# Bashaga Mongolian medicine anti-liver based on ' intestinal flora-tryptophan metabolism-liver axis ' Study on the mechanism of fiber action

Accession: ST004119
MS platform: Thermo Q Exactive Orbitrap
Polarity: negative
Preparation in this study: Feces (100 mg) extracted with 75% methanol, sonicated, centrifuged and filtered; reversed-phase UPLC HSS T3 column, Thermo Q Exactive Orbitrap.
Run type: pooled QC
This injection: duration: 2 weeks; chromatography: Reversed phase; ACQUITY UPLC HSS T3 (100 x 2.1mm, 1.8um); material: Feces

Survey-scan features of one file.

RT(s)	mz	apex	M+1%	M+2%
586	527.3044	3.5e4	-	-
586	198.9333	3.3e4	-	-
586	165.9080	2.2e4	-	-
588	371.1529	3.5e5	20	-
588	607.4578	3.3e5	40	-
588	356.2054	2.4e5	-	-
588	444.3118	1.1e5	-	-
588	407.2027	9.8e4	-	-
588	512.3049	7.0e4	-	-
588	495.2784	6.5e4	-	-
588	587.4312	5.3e4	-	-
588	246.8637	3.6e4	-	-
590	469.3320	4.6e5	-	-
590	609.4716	1.3e5	45	-
590	507.2730	1.2e5	-	-
590	535.3484	9.7e4	-	-
590	639.4836	9.4e4	-	-
590	385.1687	6.4e4	-	-
590	174.8630	5.3e4	-	-
590	698.9096	4.1e4	-	-
592	473.3271	5.1e5	28	-
592	410.2734	1.2e5	-	-
592	338.2700	9.8e4	-	-
592	715.3900	7.7e4	-	-
592	353.2308	7.1e4	-	-
592	527.3405	3.5e4	-	-
592	134.9346	2.9e4	-	-
592	270.7784	2.8e4	-	-
594	623.4159	5.2e5	37	-
594	473.2906	1.7e5	-	-
594	297.9226	3.8e4	-	-
594	359.1899	2.5e4	-	-
597	356.1296	3.6e5	19	-
597	346.1007	2.6e5	-	-
597	412.1044	1.6e5	-	-
597	479.2833	1.2e5	-	-
597	339.1268	9.4e4	-	-
597	348.0978	7.4e4	-	-
597	415.3216	3.9e4	-	-
597	191.1069	2.8e4	-	-
597	604.4295	2.6e4	-	-
597	398.8864	2.6e4	-	-
597	261.8508	2.5e4	-	-
599	509.2883	2.2e5	29	-
599	365.2369	1.6e5	24	-
599	541.2264	1.5e5	-	-
599	473.3635	1.1e5	-	-
599	565.3587	1.1e5	26	-
599	323.2591	6.1e4	-	-
599	235.8197	6.0e4	-	-
599	163.9125	5.6e4	-	-
599	370.2960	5.3e4	-	-
599	116.0241	4.9e4	-	-
599	554.3819	4.1e4	-	-
599	253.7938	3.2e4	-	-
599	232.8251	3.0e4	-	-
599	255.7909	2.6e4	-	-
599	191.8457	2.5e4	-	-
599	764.9011	2.4e4	-	-
601	327.2904	1.2e5	19	-
601	146.9223	9.1e4	-	-
601	200.8506	4.0e4	-	-
601	408.7905	3.1e4	-	-
601	195.1384	2.8e4	-	-
601	187.8601	2.8e4	-	-
601	275.9058	2.8e4	-	-
601	337.8615	2.6e4	-	-
601	165.8935	2.3e4	-	-
603	434.2732	5.0e5	27	-
603	209.9183	8.8e4	-	-
603	519.2781	6.4e4	-	-
603	189.8502	6.1e4	-	-
603	257.8190	4.8e4	-	-
603	358.8410	4.2e4	-	-
603	480.2869	4.1e4	-	-
603	411.8806	3.2e4	-	-
603	354.8285	3.1e4	-	-
605	378.3013	2.4e5	-	-
605	106.0397	1.8e5	-	-
605	431.3165	1.3e5	-	-
605	475.3428	6.4e4	-	-
605	235.8434	6.3e4	-	-
605	349.8670	4.9e4	-	-
605	119.9062	4.4e4	-	-
605	180.9181	3.7e4	-	-
605	123.9008	3.1e4	-	-
605	498.7842	3.0e4	-	-
607	118.9256	2.9e5	-	-
607	512.1352	2.8e5	-	-
607	499.3097	1.5e5	39	-
607	705.5305	1.5e5	-	-
607	316.7784	1.0e5	35	30
607	198.8636	9.3e4	-	-
607	447.3478	8.2e4	-	-
607	152.8855	7.0e4	-	-
607	257.8563	6.1e4	-	-
607	212.9102	5.9e4	-	-
607	366.3013	4.9e4	-	-
607	382.2208	4.1e4	-	-
607	637.4674	4.0e4	-	-
